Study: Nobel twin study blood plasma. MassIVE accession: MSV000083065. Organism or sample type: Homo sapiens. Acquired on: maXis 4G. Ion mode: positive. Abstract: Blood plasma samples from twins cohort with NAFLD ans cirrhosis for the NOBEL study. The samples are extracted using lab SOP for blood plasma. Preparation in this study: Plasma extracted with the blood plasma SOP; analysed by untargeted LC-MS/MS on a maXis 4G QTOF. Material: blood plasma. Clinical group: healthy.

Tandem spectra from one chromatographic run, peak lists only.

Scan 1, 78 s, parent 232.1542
m/z | 77.005 | 85.030 | 87.100 | 105.936 | 129.071 | 144.109 | 158.966 | 161.014 | 163.026 | 166.995 | 170.083 | 172.981 | 173.028 | 173.077 | 179.046 | 189.954 | 190.967 | 191.966 | 207.018 | 207.973 | 209.140
Abundance | 43 | 100 | 33 | 37 | 40 | 65 | 59 | 37 | 21 | 15 | 49 | 37 | 30 | 41 | 44 | 48 | 58 | 34 | 56 | 36 | 33

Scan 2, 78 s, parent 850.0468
m/z | 143.016 | 225.928 | 243.941 | 245.937 | 246.921 | 249.058 | 266.083 | 270.988 | 272.092 | 299.938 | 317.937 | 321.920 | 375.967 | 468.196 | 493.051 | 524.942 | 563.953 | 583.978 | 587.052 | 609.561 | 655.048 | 655.966 | 675.962 | 772.819 | 787.953 | 807.996 | 808.999 | 850.037
Abundance | 7 | 8 | 9 | 14 | 13 | 10 | 9 | 8 | 14 | 9 | 11 | 8 | 8 | 8 | 10 | 7 | 8 | 13 | 8 | 8 | 9 | 18 | 11 | 9 | 8 | 100 | 18 | 20

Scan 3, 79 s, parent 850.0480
m/z | 153.001 | 165.942 | 188.072 | 216.953 | 225.928 | 227.078 | 227.924 | 275.054 | 279.118 | 292.947 | 299.881 | 314.917 | 320.919 | 354.031 | 359.949 | 431.940 | 443.041 | 454.955 | 463.066 | 485.086 | 542.561 | 553.000 | 641.994 | 650.920 | 670.455 | 676.006 | 808.002 | 809.006
Abundance | 5 | 5 | 11 | 4 | 6 | 9 | 4 | 6 | 7 | 6 | 4 | 4 | 6 | 4 | 6 | 5 | 5 | 5 | 5 | 6 | 6 | 5 | 5 | 6 | 7 | 10 | 100 | 21

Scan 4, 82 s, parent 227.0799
m/z | 95.014 | 98.059 | 113.962 | 114.959 | 115.963 | 125.013 | 126.955 | 141.004 | 143.996 | 148.087 | 166.956 | 180.083 | 182.057 | 186.978 | 200.036 | 203.962 | 204.966 | 208.092 | 210.050 | 223.059 | 227.077
Abundance | 9 | 10 | 6 | 10 | 13 | 9 | 10 | 11 | 4 | 12 | 9 | 8 | 9 | 14 | 11 | 8 | 10 | 9 | 31 | 8 | 100

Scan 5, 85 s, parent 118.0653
m/z | 91.054 | 118.065
Abundance | 6 | 100

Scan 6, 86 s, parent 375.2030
m/z | 118.059 | 126.090 | 127.093 | 132.079 | 142.064 | 144.080 | 146.061 | 154.088 | 171.114 | 188.072 | 189.071 | 205.096 | 206.099 | 207.111 | 261.059
Abundance | 6 | 33 | 5 | 4 | 7 | 8 | 32 | 32 | 23 | 100 | 10 | 81 | 13 | 19 | 7

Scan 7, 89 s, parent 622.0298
m/z | 166.950 | 188.059 | 196.972 | 205.092 | 210.915 | 212.916 | 227.086 | 228.085 | 229.923 | 232.933 | 246.921 | 247.932 | 248.918 | 250.915 | 267.941 | 275.906 | 291.939 | 309.954 | 331.953 | 351.956 | 354.100 | 393.978 | 433.100 | 477.987 | 540.001 | 558.019 | 576.653 | 622.031
Abundance | 2 | 5 | 2 | 3 | 4 | 10 | 3 | 4 | 5 | 2 | 3 | 2 | 4 | 3 | 3 | 3 | 3 | 2 | 4 | 5 | 3 | 4 | 3 | 4 | 12 | 5 | 3 | 100

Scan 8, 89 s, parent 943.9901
m/z | 175.036 | 195.023 | 227.083 | 228.900 | 230.989 | 252.777 | 258.983 | 311.015 | 330.999 | 367.151 | 376.968 | 400.733 | 440.045 | 445.932 | 469.022 | 487.080 | 507.058 | 567.001 | 634.543 | 660.306 | 692.333 | 776.002 | 812.194 | 850.179 | 868.027 | 939.898 | 940.027 | 943.980
Abundance | 16 | 12 | 12 | 15 | 11 | 12 | 21 | 11 | 10 | 15 | 9 | 10 | 11 | 20 | 9 | 16 | 11 | 11 | 10 | 10 | 9 | 10 | 9 | 11 | 11 | 13 | 15 | 100

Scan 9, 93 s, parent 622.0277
m/z | 124.007 | 145.015 | 168.976 | 175.035 | 186.969 | 206.971 | 225.927 | 226.920 | 229.916 | 245.939 | 249.981 | 254.925 | 265.952 | 267.939 | 269.932 | 287.954 | 289.945 | 331.959 | 353.934 | 415.971 | 439.861 | 455.990 | 477.987 | 501.764 | 540.006 | 541.011 | 558.003 | 622.030
Abundance | 2 | 4 | 2 | 3 | 2 | 2 | 2 | 3 | 3 | 4 | 2 | 3 | 3 | 3 | 3 | 7 | 2 | 4 | 2 | 2 | 2 | 4 | 7 | 3 | 12 | 3 | 3 | 100

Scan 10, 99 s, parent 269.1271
m/z | 113.964 | 117.057 | 139.006 | 143.943 | 153.151 | 153.994 | 163.904 | 166.996 | 180.956 | 181.091 | 182.054 | 187.024 | 190.998 | 201.973 | 205.162 | 209.074 | 210.054 | 215.060 | 222.077 | 245.033 | 256.893 | 259.099
Abundance | 58 | 70 | 51 | 51 | 44 | 45 | 35 | 55 | 73 | 77 | 77 | 32 | 34 | 52 | 32 | 23 | 100 | 61 | 52 | 85 | 32 | 46

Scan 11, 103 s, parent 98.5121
m/z | 77.996 | 87.001 | 96.011
Abundance | 47 | 79 | 100

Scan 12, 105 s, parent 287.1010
m/z | 85.028 | 109.065 | 110.997 | 111.081 | 113.057 | 115.979 | 123.054 | 126.063 | 152.035 | 155.079 | 159.038 | 165.145 | 166.083 | 181.082 | 193.163 | 195.111 | 223.146 | 227.974 | 245.022 | 246.146 | 246.972 | 247.077 | 254.163 | 260.216 | 270.077 | 271.127 | 285.134 | 287.102
Abundance | 7 | 6 | 9 | 8 | 10 | 6 | 8 | 5 | 8 | 6 | 5 | 10 | 6 | 6 | 6 | 6 | 7 | 6 | 6 | 8 | 7 | 7 | 12 | 7 | 6 | 5 | 12 | 100

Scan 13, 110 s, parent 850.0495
m/z | 173.997 | 203.920 | 215.127 | 235.975 | 236.964 | 246.192 | 276.961 | 292.063 | 309.972 | 318.928 | 369.914 | 369.949 | 440.005 | 449.974 | 489.901 | 507.065 | 542.016 | 543.979 | 560.920 | 563.958 | 585.372 | 593.438 | 599.522 | 675.982 | 808.000 | 809.013 | 848.222 | 850.058
Abundance | 11 | 14 | 11 | 9 | 11 | 9 | 9 | 9 | 9 | 10 | 12 | 9 | 19 | 14 | 11 | 11 | 10 | 9 | 11 | 11 | 13 | 12 | 12 | 20 | 100 | 23 | 12 | 24

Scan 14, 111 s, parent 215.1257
m/z | 81.033 | 102.967 | 109.101 | 131.932 | 149.101 | 149.937 | 151.941 | 155.897 | 156.054 | 169.049 | 172.953 | 174.028 | 174.991 | 179.111 | 181.121 | 191.018 | 215.126
Abundance | 5 | 8 | 6 | 18 | 9 | 8 | 6 | 7 | 8 | 8 | 5 | 9 | 5 | 9 | 8 | 10 | 100

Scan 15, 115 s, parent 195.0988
m/z | 83.049 | 98.999 | 106.981 | 110.105 | 115.051 | 125.963 | 135.047 | 138.039 | 138.102 | 139.077 | 149.047 | 150.081 | 151.063 | 154.965 | 165.044 | 166.975 | 177.055 | 189.033 | 195.101
Abundance | 18 | 12 | 6 | 8 | 12 | 19 | 10 | 19 | 19 | 10 | 12 | 10 | 12 | 11 | 12 | 6 | 14 | 18 | 100

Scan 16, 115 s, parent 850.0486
m/z | 95.019 | 115.037 | 132.026 | 165.091 | 210.922 | 226.919 | 228.907 | 233.987 | 236.921 | 238.959 | 239.971 | 245.931 | 324.933 | 328.922 | 350.375 | 368.986 | 405.910 | 450.106 | 470.406 | 488.923 | 543.764 | 563.950 | 689.071 | 730.851 | 808.005 | 808.219 | 809.008 | 850.054
Abundance | 12 | 10 | 7 | 7 | 7 | 11 | 9 | 14 | 7 | 8 | 7 | 7 | 11 | 8 | 8 | 11 | 8 | 8 | 10 | 7 | 9 | 7 | 7 | 7 | 100 | 7 | 26 | 18

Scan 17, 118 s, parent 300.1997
m/z | 84.082 | 85.066 | 97.064 | 102.098 | 123.117 | 134.107 | 143.092 | 153.030 | 164.122 | 165.107 | 168.008 | 184.131 | 193.139 | 193.165 | 194.136 | 195.944 | 202.108 | 216.124 | 228.140 | 231.149 | 239.254 | 245.152 | 250.154 | 251.164 | 272.163 | 278.064 | 283.267 | 300.200
Abundance | 15 | 6 | 5 | 6 | 11 | 9 | 22 | 8 | 9 | 7 | 7 | 6 | 47 | 5 | 6 | 6 | 17 | 6 | 6 | 6 | 5 | 5 | 27 | 7 | 14 | 6 | 6 | 100

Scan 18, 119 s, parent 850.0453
m/z | 175.991 | 246.922 | 299.919 | 319.930 | 325.173 | 358.039 | 449.365 | 472.909 | 564.977 | 583.950 | 592.929 | 603.301 | 612.910 | 618.909 | 634.448 | 644.989 | 651.791 | 655.980 | 664.413 | 675.980 | 676.992 | 693.126 | 722.992 | 807.914 | 807.995 | 809.013 | 809.971 | 846.810
Abundance | 10 | 14 | 11 | 8 | 11 | 10 | 8 | 9 | 8 | 9 | 9 | 9 | 11 | 8 | 10 | 11 | 12 | 9 | 8 | 13 | 17 | 9 | 10 | 9 | 100 | 39 | 10 | 12

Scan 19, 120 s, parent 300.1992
m/z | 86.098 | 99.050 | 102.091 | 115.033 | 121.104 | 123.119 | 135.066 | 143.090 | 149.059 | 166.095 | 169.048 | 173.065 | 174.066 | 192.062 | 193.133 | 202.116 | 216.124 | 227.139 | 250.154 | 253.109 | 258.943 | 259.118 | 264.053 | 272.160 | 277.105 | 283.163 | 298.203 | 300.198
Abundance | 7 | 7 | 12 | 6 | 6 | 17 | 7 | 8 | 5 | 8 | 5 | 8 | 7 | 7 | 23 | 5 | 34 | 10 | 11 | 7 | 7 | 5 | 8 | 7 | 5 | 5 | 5 | 100

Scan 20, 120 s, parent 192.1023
m/z | 82.936 | 84.958 | 135.043 | 138.024 | 146.057 | 149.951 | 149.985 | 150.089 | 167.031 | 168.027 | 170.911 | 170.946 | 175.970 | 186.027 | 192.104
Abundance | 5 | 8 | 7 | 5 | 7 | 7 | 9 | 18 | 5 | 2 | 4 | 6 | 4 | 7 | 100

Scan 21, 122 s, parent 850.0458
m/z | 138.053 | 155.966 | 175.991 | 210.918 | 232.940 | 243.935 | 298.975 | 315.145 | 315.942 | 328.903 | 376.019 | 453.952 | 482.200 | 514.883 | 565.957 | 572.047 | 590.472 | 610.806 | 634.604 | 655.078 | 655.904 | 671.996 | 676.238 | 695.985 | 765.290 | 808.000 | 809.017 | 850.053
Abundance | 8 | 7 | 8 | 6 | 7 | 6 | 6 | 6 | 6 | 9 | 7 | 7 | 6 | 6 | 7 | 6 | 5 | 6 | 7 | 6 | 7 | 8 | 7 | 9 | 8 | 100 | 19 | 10

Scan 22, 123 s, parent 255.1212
m/z | 80.022 | 107.047 | 121.026 | 123.041 | 137.093 | 157.015 | 169.943 | 181.090 | 182.088 | 185.100 | 186.046 | 192.103 | 196.975 | 207.092 | 213.030 | 224.101 | 229.042 | 252.997 | 255.122
Abundance | 12 | 14 | 10 | 7 | 14 | 5 | 11 | 20 | 11 | 15 | 5 | 11 | 10 | 11 | 10 | 11 | 14 | 15 | 100

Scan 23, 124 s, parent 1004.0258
m/z | 83.022 | 254.076 | 323.066 | 323.168 | 330.875 | 475.999 | 517.816 | 528.719 | 541.923 | 560.864 | 606.017 | 627.993 | 672.771 | 681.961 | 705.920 | 720.233 | 731.138 | 807.797 | 846.776 | 884.939 | 914.855 | 920.682 | 942.714 | 943.874 | 944.000 | 944.628 | 945.018 | 945.968
Abundance | 20 | 7 | 14 | 8 | 12 | 12 | 5 | 7 | 7 | 6 | 7 | 6 | 6 | 8 | 8 | 7 | 5 | 9 | 11 | 6 | 7 | 6 | 6 | 6 | 100 | 9 | 20 | 6

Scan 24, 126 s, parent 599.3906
m/z | 102.089 | 115.036 | 173.092 | 174.893 | 184.174 | 190.910 | 202.110 | 216.126 | 273.140 | 279.015 | 283.155 | 318.150 | 322.278 | 324.153 | 339.230 | 345.233 | 352.097 | 371.201 | 385.274 | 446.071 | 459.029 | 516.960 | 523.046 | 523.981 | 558.960 | 578.131 | 579.162 | 599.391
Abundance | 12 | 14 | 15 | 13 | 10 | 10 | 15 | 10 | 11 | 10 | 10 | 9 | 15 | 16 | 11 | 11 | 10 | 9 | 14 | 17 | 11 | 12 | 10 | 10 | 16 | 10 | 11 | 100

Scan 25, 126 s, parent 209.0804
m/z | 78.996 | 80.948 | 121.106 | 132.903 | 145.053 | 153.891 | 165.089 | 166.980 | 181.144 | 183.017 | 183.154 | 184.968 | 185.029 | 185.122 | 191.939 | 193.046
Abundance | 73 | 67 | 78 | 51 | 63 | 41 | 57 | 69 | 84 | 53 | 61 | 75 | 100 | 57 | 59 | 94

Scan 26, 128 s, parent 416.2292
m/z | 89.061 | 132.102 | 133.088 | 160.046 | 198.922 | 202.111 | 208.067 | 216.123 | 217.125 | 221.142 | 227.082 | 227.125 | 232.103 | 237.070 | 238.005 | 244.089 | 279.042 | 296.984 | 298.835 | 323.229 | 332.133 | 339.146 | 339.223 | 341.101 | 368.998 | 376.090 | 390.008 | 416.228
Abundance | 54 | 20 | 15 | 15 | 16 | 36 | 18 | 42 | 19 | 22 | 17 | 15 | 28 | 17 | 14 | 26 | 18 | 18 | 16 | 17 | 20 | 16 | 14 | 29 | 17 | 16 | 24 | 100

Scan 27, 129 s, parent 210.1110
m/z | 78.998 | 84.960 | 106.990 | 111.044 | 116.001 | 122.071 | 123.031 | 126.993 | 133.090 | 149.057 | 151.113 | 163.083 | 167.023 | 167.058 | 168.948 | 186.009 | 189.997 | 191.100 | 197.926 | 206.022 | 210.112
Abundance | 13 | 7 | 9 | 5 | 7 | 4 | 6 | 9 | 5 | 3 | 7 | 9 | 7 | 6 | 6 | 10 | 12 | 8 | 7 | 7 | 100

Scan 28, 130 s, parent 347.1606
m/z | 92.043 | 141.018 | 151.097 | 183.099 | 199.124 | 201.111 | 214.105 | 214.958 | 227.119 | 228.110 | 237.112 | 240.048 | 248.955 | 255.117 | 256.100 | 269.135 | 273.124 | 274.124 | 275.111 | 288.123 | 301.980 | 314.713 | 315.140 | 316.154 | 329.154 | 334.815 | 342.415 | 347.165
Abundance | 5 | 5 | 4 | 5 | 12 | 5 | 11 | 5 | 22 | 5 | 4 | 5 | 5 | 4 | 8 | 7 | 21 | 18 | 6 | 6 | 7 | 6 | 28 | 5 | 11 | 4 | 4 | 100

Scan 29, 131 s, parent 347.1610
m/z | 118.065 | 155.122 | 188.073 | 189.132 | 196.955 | 202.099 | 227.115 | 228.090 | 228.116 | 229.104 | 246.111 | 255.115 | 256.092 | 261.127 | 265.096 | 273.127 | 274.108 | 287.142 | 290.977 | 302.891 | 308.095 | 310.005 | 315.136 | 316.139 | 327.051 | 328.163 | 328.984 | 329.118
Abundance | 25 | 37 | 38 | 39 | 27 | 35 | 28 | 46 | 27 | 24 | 38 | 36 | 26 | 28 | 32 | 79 | 26 | 38 | 44 | 28 | 24 | 30 | 100 | 34 | 28 | 33 | 34 | 30

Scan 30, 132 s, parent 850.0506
m/z | 129.101 | 215.975 | 227.092 | 237.954 | 264.929 | 297.929 | 319.943 | 326.041 | 437.853 | 460.909 | 488.770 | 506.800 | 563.964 | 602.909 | 629.903 | 674.987 | 675.981 | 714.936 | 728.654 | 736.823 | 737.904 | 771.535 | 775.212 | 807.789 | 808.005 | 809.009 | 836.925 | 850.046
Abundance | 5 | 6 | 6 | 8 | 7 | 10 | 6 | 6 | 5 | 6 | 6 | 6 | 13 | 7 | 7 | 6 | 8 | 6 | 7 | 6 | 7 | 6 | 6 | 12 | 100 | 16 | 6 | 26

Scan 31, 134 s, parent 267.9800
m/z | 84.950 | 98.987 | 113.100 | 117.057 | 118.880 | 123.052 | 139.034 | 143.077 | 145.050 | 148.939 | 170.051 | 179.070 | 183.019 | 186.124 | 187.064 | 207.096 | 209.069 | 211.031 | 220.982 | 222.988 | 223.022 | 223.044 | 223.978 | 225.971 | 226.973 | 231.080 | 250.062 | 267.983
Abundance | 15 | 15 | 8 | 55 | 8 | 14 | 15 | 10 | 8 | 12 | 13 | 14 | 11 | 9 | 14 | 14 | 16 | 20 | 11 | 25 | 7 | 13 | 19 | 69 | 57 | 7 | 15 | 100

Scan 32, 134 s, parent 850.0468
m/z | 85.075 | 151.059 | 175.087 | 202.935 | 220.964 | 221.944 | 234.959 | 236.962 | 271.125 | 299.923 | 302.051 | 362.927 | 418.934 | 436.019 | 459.941 | 482.892 | 483.828 | 506.796 | 521.402 | 559.413 | 573.397 | 659.039 | 675.976 | 698.831 | 791.872 | 807.995 | 809.012 | 832.075
Abundance | 6 | 7 | 5 | 7 | 7 | 7 | 5 | 15 | 6 | 17 | 6 | 6 | 6 | 5 | 5 | 7 | 6 | 7 | 6 | 6 | 6 | 6 | 8 | 5 | 7 | 100 | 17 | 7

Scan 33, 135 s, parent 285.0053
m/z | 111.079 | 117.058 | 131.070 | 133.068 | 142.064 | 143.073 | 145.050 | 145.122 | 149.136 | 153.172 | 158.089 | 163.001 | 177.095 | 211.989 | 222.982 | 223.977 | 225.969 | 237.030 | 250.026 | 253.065 | 265.980 | 266.974 | 267.160 | 267.982 | 268.990 | 283.012 | 283.115 | 283.149
Abundance | 8 | 18 | 8 | 9 | 14 | 19 | 9 | 8 | 11 | 10 | 11 | 9 | 9 | 10 | 10 | 16 | 18 | 10 | 9 | 7 | 44 | 11 | 8 | 100 | 9 | 7 | 21 | 17

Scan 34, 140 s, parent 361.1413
m/z | 141.090 | 159.961 | 166.162 | 177.162 | 194.943 | 197.066 | 200.099 | 200.979 | 212.076 | 213.100 | 219.065 | 225.013 | 229.038 | 242.980 | 247.129 | 255.112 | 265.091 | 273.124 | 283.115 | 289.096 | 299.293 | 300.066 | 301.117 | 319.117 | 329.947 | 330.385 | 333.161 | 361.137
Abundance | 12 | 11 | 9 | 13 | 12 | 14 | 20 | 11 | 15 | 17 | 10 | 12 | 10 | 11 | 13 | 14 | 10 | 38 | 19 | 11 | 20 | 18 | 19 | 16 | 11 | 9 | 18 | 100

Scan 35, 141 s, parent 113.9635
m/z | 85.063 | 90.948 | 108.958 | 113.962
Abundance | 11 | 7 | 9 | 100

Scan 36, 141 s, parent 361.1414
m/z | 126.984 | 128.073 | 132.106 | 135.122 | 167.101 | 170.080 | 176.927 | 182.096 | 199.086 | 200.092 | 203.141 | 211.091 | 229.074 | 230.947 | 243.112 | 245.134 | 255.112 | 271.112 | 272.990 | 273.136 | 274.128 | 314.218 | 315.137 | 317.067 | 321.194 | 343.206 | 344.133 | 361.141
Abundance | 13 | 14 | 12 | 17 | 14 | 14 | 17 | 28 | 13 | 14 | 13 | 14 | 15 | 20 | 13 | 18 | 26 | 26 | 13 | 15 | 17 | 20 | 13 | 14 | 15 | 18 | 23 | 100

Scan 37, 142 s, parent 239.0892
m/z | 79.055 | 95.086 | 112.991 | 128.950 | 131.002 | 167.022 | 174.969 | 181.086 | 189.027 | 191.986 | 195.050 | 196.002 | 239.090
Abundance | 10 | 8 | 9 | 7 | 15 | 10 | 6 | 10 | 9 | 4 | 10 | 6 | 100

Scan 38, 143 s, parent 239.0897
m/z | 101.059 | 114.954 | 128.950 | 137.970 | 160.081 | 165.094 | 171.965 | 179.003 | 181.055 | 187.017 | 198.912 | 204.008 | 206.117 | 218.040 | 220.087 | 239.089
Abundance | 10 | 7 | 9 | 7 | 7 | 11 | 11 | 10 | 9 | 8 | 6 | 11 | 7 | 7 | 6 | 100

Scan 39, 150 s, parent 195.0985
m/z | 91.057 | 97.989 | 98.971 | 109.958 | 125.967 | 131.000 | 133.095 | 134.015 | 134.966 | 135.049 | 136.046 | 137.100 | 142.012 | 153.015 | 162.998 | 166.948 | 177.051 | 192.109 | 195.100
Abundance | 15 | 7 | 9 | 9 | 11 | 18 | 10 | 9 | 16 | 11 | 5 | 14 | 12 | 14 | 11 | 12 | 14 | 13 | 100

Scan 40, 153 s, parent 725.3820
m/z | 160.097 | 166.846 | 170.058 | 195.097 | 221.014 | 245.070 | 254.162 | 256.805 | 277.143 | 299.046 | 309.163 | 330.864 | 417.716 | 481.243 | 484.467 | 488.908 | 495.221 | 504.937 | 516.300 | 559.470 | 561.281 | 572.623 | 590.211 | 628.325 | 634.814 | 642.204 | 645.366 | 725.379
Abundance | 12 | 17 | 12 | 16 | 19 | 18 | 15 | 14 | 13 | 16 | 21 | 15 | 18 | 28 | 14 | 16 | 14 | 14 | 12 | 13 | 12 | 15 | 14 | 12 | 15 | 15 | 23 | 100

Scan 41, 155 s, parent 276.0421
m/z | 80.948 | 83.022 | 98.965 | 99.987 | 119.089 | 146.119 | 157.053 | 186.164 | 187.105 | 188.069 | 191.028 | 191.954 | 193.087 | 193.158 | 200.003 | 204.105 | 213.082 | 217.092 | 230.000 | 232.113 | 236.094 | 241.964 | 255.014 | 258.921 | 258.973 | 259.097 | 260.168 | 276.043
Abundance | 9 | 9 | 7 | 16 | 18 | 12 | 13 | 9 | 12 | 12 | 10 | 9 | 25 | 15 | 12 | 13 | 15 | 23 | 9 | 13 | 8 | 19 | 10 | 20 | 10 | 12 | 13 | 100

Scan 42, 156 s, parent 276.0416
m/z | 105.075 | 106.989 | 108.998 | 117.937 | 120.084 | 143.086 | 145.050 | 152.025 | 163.957 | 169.074 | 175.075 | 175.123 | 178.026 | 186.108 | 191.104 | 194.092 | 207.973 | 208.907 | 215.128 | 222.030 | 233.046 | 239.119 | 248.117 | 252.982 | 253.057 | 257.000 | 259.103 | 276.044
Abundance | 13 | 10 | 13 | 14 | 17 | 15 | 8 | 12 | 8 | 11 | 14 | 12 | 13 | 10 | 9 | 10 | 12 | 8 | 11 | 11 | 8 | 10 | 10 | 10 | 10 | 8 | 8 | 100

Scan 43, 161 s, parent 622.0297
m/z | 101.997 | 126.092 | 164.847 | 191.959 | 210.923 | 227.928 | 228.914 | 247.932 | 285.953 | 290.017 | 309.954 | 311.131 | 311.950 | 329.978 | 334.952 | 349.964 | 352.946 | 373.953 | 393.984 | 413.977 | 476.002 | 477.986 | 491.232 | 517.802 | 523.526 | 540.002 | 558.016 | 622.027
Abundance | 4 | 4 | 3 | 6 | 5 | 3 | 4 | 6 | 3 | 3 | 3 | 3 | 4 | 3 | 3 | 4 | 3 | 5 | 4 | 5 | 3 | 11 | 3 | 3 | 3 | 8 | 5 | 100

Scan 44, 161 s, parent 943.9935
m/z | 111.074 | 130.067 | 155.121 | 167.030 | 169.131 | 215.033 | 244.903 | 255.954 | 308.979 | 318.939 | 326.886 | 339.901 | 394.033 | 410.771 | 428.750 | 518.932 | 520.904 | 579.558 | 609.855 | 620.087 | 708.767 | 786.948 | 788.594 | 794.549 | 813.272 | 878.987 | 887.612 | 943.995
Abundance | 10 | 7 | 11 | 14 | 7 | 9 | 8 | 12 | 9 | 11 | 7 | 7 | 10 | 7 | 7 | 9 | 7 | 14 | 8 | 10 | 12 | 9 | 11 | 9 | 9 | 7 | 10 | 100

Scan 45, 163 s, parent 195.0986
m/z | 108.984 | 111.083 | 116.061 | 127.873 | 135.000 | 135.043 | 136.050 | 137.019 | 138.066 | 144.990 | 153.002 | 155.032 | 170.973 | 176.150 | 195.096
Abundance | 6 | 10 | 15 | 5 | 11 | 29 | 18 | 13 | 7 | 7 | 5 | 11 | 9 | 12 | 100

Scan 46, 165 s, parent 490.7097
m/z | 86.098 | 110.074 | 116.073 | 130.065 | 177.069 | 181.054 | 197.008 | 203.072 | 205.046 | 251.990 | 253.287 | 262.908 | 264.082 | 265.083 | 268.056 | 301.147 | 305.052 | 308.939 | 319.098 | 382.952 | 388.991 | 393.078 | 400.465 | 419.160 | 445.174 | 451.149 | 475.691 | 490.710
Abundance | 10 | 11 | 10 | 11 | 13 | 10 | 11 | 14 | 14 | 12 | 13 | 10 | 10 | 14 | 11 | 12 | 10 | 12 | 19 | 13 | 13 | 10 | 11 | 23 | 10 | 19 | 11 | 100

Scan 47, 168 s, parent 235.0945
m/z | 88.952 | 97.065 | 119.085 | 134.920 | 163.113 | 171.931 | 175.038 | 176.972 | 177.019 | 194.942 | 215.062 | 218.975 | 223.059 | 235.093
Abundance | 7 | 10 | 10 | 11 | 13 | 11 | 6 | 8 | 9 | 12 | 16 | 11 | 13 | 100

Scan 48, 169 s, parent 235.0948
m/z | 83.950 | 84.041 | 99.987 | 113.974 | 128.986 | 154.926 | 161.058 | 180.078 | 186.078 | 198.118 | 198.922 | 213.042 | 216.113 | 224.037 | 235.094
Abundance | 10 | 12 | 9 | 9 | 9 | 10 | 10 | 10 | 13 | 9 | 9 | 9 | 9 | 9 | 100

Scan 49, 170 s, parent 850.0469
m/z | 84.025 | 138.134 | 165.945 | 215.969 | 237.775 | 248.924 | 268.981 | 299.930 | 316.975 | 326.852 | 338.941 | 394.991 | 401.960 | 437.866 | 474.778 | 487.037 | 556.640 | 593.853 | 627.486 | 636.252 | 675.970 | 717.378 | 742.135 | 807.999 | 808.969 | 809.019 | 810.984 | 850.049
Abundance | 14 | 8 | 9 | 12 | 7 | 7 | 11 | 12 | 8 | 8 | 7 | 8 | 7 | 8 | 10 | 8 | 10 | 10 | 9 | 10 | 18 | 11 | 8 | 100 | 9 | 24 | 8 | 38

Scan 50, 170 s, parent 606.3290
m/z | 80.948 | 86.096 | 111.067 | 114.102 | 130.066 | 132.081 | 156.116 | 159.089 | 173.129 | 251.147 | 252.986 | 270.196 | 389.227 | 396.769 | 407.262 | 468.931 | 475.234 | 484.241 | 490.168 | 491.295 | 517.783 | 540.789 | 541.291 | 558.026 | 565.339 | 592.137 | 597.819 | 606.330
Abundance | 5 | 11 | 6 | 5 | 12 | 7 | 6 | 13 | 10 | 8 | 5 | 5 | 6 | 6 | 7 | 5 | 7 | 9 | 5 | 6 | 5 | 6 | 8 | 5 | 6 | 7 | 6 | 100

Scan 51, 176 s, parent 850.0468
m/z | 110.095 | 147.965 | 149.057 | 155.983 | 163.005 | 218.965 | 289.109 | 363.012 | 439.196 | 451.947 | 461.422 | 500.772 | 539.146 | 543.940 | 544.914 | 564.969 | 623.875 | 660.823 | 675.987 | 679.844 | 760.512 | 768.646 | 808.007 | 808.086 | 809.019 | 840.050 | 848.328 | 850.044
Abundance | 9 | 9 | 8 | 11 | 10 | 9 | 9 | 9 | 10 | 11 | 10 | 9 | 9 | 11 | 10 | 9 | 9 | 12 | 15 | 8 | 9 | 8 | 100 | 9 | 22 | 8 | 10 | 24
